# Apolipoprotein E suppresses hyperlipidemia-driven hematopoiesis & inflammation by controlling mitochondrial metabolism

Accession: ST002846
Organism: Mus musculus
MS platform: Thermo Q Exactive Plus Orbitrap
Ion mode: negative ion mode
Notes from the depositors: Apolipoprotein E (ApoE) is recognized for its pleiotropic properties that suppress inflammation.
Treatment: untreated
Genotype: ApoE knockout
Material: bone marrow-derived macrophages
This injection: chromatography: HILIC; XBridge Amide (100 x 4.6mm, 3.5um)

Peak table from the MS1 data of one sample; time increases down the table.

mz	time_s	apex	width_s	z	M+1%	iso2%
278.0107	168	4.3e4	10	-	-	-
562.9589	168	4.2e4	7	-	-	-
227.9901	168	3.4e4	7	-	-	-
259.0361	170	8.6e5	8	1	13	-
321.2109	170	8.4e5	8	1	18	-
335.2265	170	5.5e5	8	1	19	-
314.1248	170	5.0e5	17	-	-	-
465.3050	170	2.3e5	8	-	-	-
317.1400	170	2.0e5	10	-	-	-
349.2423	170	9.6e4	7	-	-	-
160.9354	170	7.8e4	5	-	-	-
655.0073	170	7.2e4	7	-	-	-
365.2375	170	5.8e4	8	-	-	-
156.9857	170	5.4e4	48	-	-	-
421.2272	171	9.6e5	10	1	20	-
337.2058	171	6.5e5	8	1	16	-
270.1348	171	4.5e5	8	1	14	-
351.2216	171	3.5e5	10	-	-	-
395.2480	171	2.4e5	8	-	-	-
98.9490	171	2.1e5	12	-	-	-
637.3093	171	1.8e5	17	1	38	-
365.2009	171	1.4e5	12	-	-	-
100.9460	171	8.7e4	10	-	-	-
163.8405	171	8.3e4	7	-	-	-
165.8375	171	7.2e4	8	-	-	-
326.1281	171	6.4e4	7	-	-	-
363.2210	171	4.0e4	8	-	-	-
268.9831	173	7.1e5	10	-	-	-
330.0344	173	4.5e5	10	1	11	58
243.1238	173	4.1e5	10	1	15	-
323.1902	173	3.3e5	13	-	-	-
291.0910	173	2.8e5	8	-	-	-
381.2323	173	2.8e5	10	1	22	-
362.9701	173	2.0e5	8	-	-	-
148.9527	173	2.0e5	10	-	-	-
105.9894	173	1.9e5	12	-	-	-
155.1443	173	1.8e5	15	-	-	-
409.3119	173	1.2e5	7	-	-	-
353.2159	173	1.1e5	8	-	-	-
318.9804	173	1.0e5	8	-	-	-
